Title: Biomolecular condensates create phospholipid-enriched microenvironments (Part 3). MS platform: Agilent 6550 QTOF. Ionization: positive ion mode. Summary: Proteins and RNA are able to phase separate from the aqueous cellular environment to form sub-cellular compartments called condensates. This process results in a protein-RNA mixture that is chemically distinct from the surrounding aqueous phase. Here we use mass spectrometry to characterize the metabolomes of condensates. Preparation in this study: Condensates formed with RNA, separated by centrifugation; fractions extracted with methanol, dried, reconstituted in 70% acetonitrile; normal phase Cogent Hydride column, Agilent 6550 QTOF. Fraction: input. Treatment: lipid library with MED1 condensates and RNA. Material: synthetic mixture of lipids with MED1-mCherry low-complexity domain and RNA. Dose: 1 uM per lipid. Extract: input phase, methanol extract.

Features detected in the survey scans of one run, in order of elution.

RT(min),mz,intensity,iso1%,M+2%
26.62,299.156,2.3e4,-,-
26.62,95.080,2.1e4,-,-
26.62,132.060,1.9e4,-,-
26.62,259.191,1.8e4,-,-
26.62,352.227,1.7e4,-,-
26.62,340.208,1.3e4,-,-
26.62,233.185,1.3e4,-,-
26.62,261.216,1.3e4,-,-
26.62,265.208,1.3e4,-,-
26.62,314.090,1.3e4,-,-
26.62,270.169,1.1e4,-,-
26.62,198.151,1.1e4,-,-
26.62,109.059,1.1e4,-,-
26.62,122.091,1.0e4,-,-
26.62,211.199,1.0e4,-,-
26.64,227.130,1.5e4,-,-
26.64,167.072,1.1e4,-,-
26.67,316.078,2.9e4,-,-
26.67,227.154,2.8e4,-,-
26.67,138.086,2.5e4,-,-
26.67,241.210,2.4e4,-,-
26.67,205.081,2.4e4,-,-
26.67,323.179,2.2e4,-,-
26.67,191.100,2.1e4,-,-
26.67,197.075,2.0e4,-,-
26.67,171.133,2.0e4,-,-
26.67,270.200,1.8e4,-,-
26.67,109.096,1.6e4,-,-
26.67,155.101,1.6e4,-,-
26.67,175.105,1.6e4,-,-
26.67,287.230,1.5e4,-,-
26.67,193.116,1.5e4,-,-
26.67,181.117,1.5e4,-,-
26.67,384.254,1.5e4,-,-
26.67,167.101,1.4e4,-,-
26.67,253.171,1.4e4,-,-
26.67,123.075,1.3e4,-,-
26.67,179.101,1.3e4,-,-
26.67,254.141,1.2e4,-,-
26.67,281.243,1.2e4,-,-
26.67,228.226,1.2e4,-,-
26.67,181.153,1.1e4,-,-
26.67,102.086,1.1e4,-,-
26.67,229.173,1.1e4,-,-
26.67,261.179,9.4e3,-,-
26.69,167.107,1.4e4,-,-
26.69,279.230,1.2e4,-,-
26.69,137.097,1.1e4,-,-
26.69,239.234,1.0e4,-,-
26.70,102.092,1.3e4,-,-
26.70,249.147,1.2e4,-,-
26.70,229.180,1.1e4,-,-
26.72,255.153,2.4e4,-,-
26.72,46.060,2.4e4,-,-
26.72,306.124,2.3e4,-,-
26.72,331.095,2.3e4,-,-
26.72,187.091,2.2e4,-,-
26.72,189.082,2.2e4,-,-
26.72,255.227,2.1e4,-,-
26.72,199.163,1.8e4,-,-
26.72,123.039,1.6e4,-,-
26.72,279.263,1.5e4,-,-
26.72,239.193,1.4e4,-,-
26.72,185.148,1.3e4,-,-
26.72,281.169,1.3e4,-,-
26.72,242.170,1.3e4,-,-
26.72,177.122,1.2e4,-,-
26.72,179.137,1.2e4,-,-
26.72,217.115,1.2e4,-,-
26.72,211.126,1.2e4,-,-
26.72,121.045,1.1e4,-,-
26.72,133.045,1.0e4,-,-
26.74,211.206,1.0e4,-,-
26.74,97.066,9.8e3,-,-
26.74,143.107,9.5e3,-,-
26.75,199.097,1.2e4,-,-
26.75,232.156,1.2e4,-,-
26.75,313.147,1.0e4,-,-
26.75,343.227,9.9e3,-,-
26.75,243.171,9.0e3,-,-
26.77,261.103,3.0e4,-,-
26.77,162.094,3.0e4,-,-
26.77,322.232,2.9e4,-,-
26.77,210.187,2.3e4,-,-
26.77,333.162,2.2e4,-,-
26.77,247.125,2.0e4,-,-
26.77,214.084,1.8e4,-,-
26.77,195.132,1.8e4,-,-
26.77,153.085,1.8e4,-,-
26.77,187.066,1.6e4,-,-
26.77,358.218,1.4e4,-,-
26.77,280.158,1.4e4,-,-
26.77,273.214,1.4e4,-,-
26.77,163.105,1.1e4,-,-
26.77,279.224,1.1e4,-,-
26.77,339.220,1.1e4,-,-
26.77,313.141,9.5e3,-,-
26.77,99.039,8.8e3,-,-
26.84,170.090,9.3e3,-,-
26.84,207.140,8.8e3,-,-
26.85,449.290,1.2e4,-,-
26.85,344.210,9.5e3,-,-
26.87,327.079,1.0e4,-,-
26.90,215.164,1.0e4,-,-
26.90,270.144,1.0e4,-,-
26.94,259.201,1.8e4,-,-
26.95,281.211,1.1e4,-,-
26.95,170.090,9.2e3,-,-
26.98,283.267,1.4e4,-,-
27.00,247.169,1.1e4,-,-
27.02,217.122,1.3e4,-,-
27.02,177.057,1.1e4,-,-
27.04,137.097,1.0e4,-,-
27.05,233.116,1.0e4,-,-
27.05,122.097,1.0e4,-,-
27.05,191.144,1.0e4,-,-
27.05,243.172,8.8e3,-,-
27.09,239.128,2.5e4,-,-
27.09,210.157,9.2e3,-,-
27.10,197.119,1.1e4,-,-
27.10,121.051,9.4e3,-,-
27.12,219.104,2.0e4,-,-
27.12,121.064,1.2e4,-,-
27.13,261.186,1.0e4,-,-
27.20,177.057,9.6e3,-,-
27.20,270.144,9.4e3,-,-
27.23,133.051,1.2e4,-,-
27.23,243.170,9.2e3,-,-
27.25,283.266,1.2e4,-,-
27.28,227.129,1.5e4,-,-
27.28,190.108,9.8e3,-,-
27.33,239.128,2.4e4,-,-
27.33,159.104,1.0e4,-,-
27.38,223.126,1.7e4,-,-
27.38,97.066,9.3e3,-,-
27.40,283.265,1.3e4,-,-
27.41,270.144,9.7e3,-,-
27.43,281.211,1.0e4,-,-
27.43,313.147,1.0e4,-,-
27.45,269.209,1.1e4,-,-
27.46,339.224,1.0e4,-,-
27.50,197.119,1.0e4,-,-
27.52,386.255,1.0e4,-,-
27.61,159.103,1.0e4,-,-
27.63,211.206,1.0e4,-,-
27.65,102.092,1.2e4,-,-
27.65,199.097,1.0e4,-,-
27.68,229.180,1.1e4,-,-
27.70,261.186,1.0e4,-,-
27.73,239.128,2.5e4,-,-
27.73,173.089,1.3e4,-,-
27.73,111.081,1.3e4,-,-
27.73,143.107,1.2e4,-,-
27.73,137.097,1.0e4,-,-
27.73,269.210,9.4e3,-,-
27.75,264.244,1.2e4,-,-
27.76,283.267,1.3e4,-,-
27.76,233.116,1.0e4,-,-
27.78,275.248,1.1e4,-,-
27.80,291.231,1.4e4,-,-
27.80,109.065,1.3e4,-,-
27.85,177.057,9.9e3,-,-
27.86,102.092,1.3e4,-,-
27.86,143.081,1.3e4,-,-
27.86,275.238,1.2e4,-,-
27.88,275.256,1.1e4,-,-
27.89,197.120,1.1e4,-,-
27.89,281.249,1.0e4,-,-
27.96,111.081,1.2e4,-,-
28.03,261.186,9.9e3,-,-
28.03,211.206,9.6e3,-,-
28.13,629.152,1.0e4,-,-
28.14,283.265,1.3e4,-,-
28.14,199.097,9.1e3,-,-
28.24,99.045,1.3e4,-,-
28.26,143.107,1.1e4,-,-
28.26,233.116,1.1e4,-,-
28.26,211.206,1.1e4,-,-
28.28,239.128,2.5e4,-,-
28.29,219.105,1.9e4,-,-
28.29,223.124,1.5e4,-,-
28.29,267.231,1.1e4,-,-
28.29,232.156,1.1e4,-,-
28.29,197.120,1.1e4,-,-
28.29,314.097,1.0e4,-,-
28.31,281.249,1.1e4,-,-
28.34,229.180,1.1e4,-,-
28.36,228.233,1.3e4,-,-
28.36,264.244,1.1e4,-,-
28.36,629.151,9.9e3,-,-
28.41,339.224,9.2e3,-,-
28.51,133.051,1.1e4,-,-
28.52,190.108,9.6e3,-,-
28.54,121.064,1.0e4,-,-
28.57,223.126,1.5e4,-,-
28.62,227.129,1.6e4,-,-
28.62,314.096,1.0e4,-,-
28.62,269.210,9.8e3,-,-
28.67,111.081,1.1e4,-,-
28.74,241.145,9.6e3,-,-
28.75,270.176,1.3e4,-,-
28.75,197.120,1.1e4,-,-
28.75,269.209,1.0e4,-,-
28.77,133.051,1.1e4,-,-
28.82,275.257,1.2e4,-,-
28.82,177.057,9.9e3,-,-
28.89,249.148,1.1e4,-,-
28.89,264.244,1.1e4,-,-
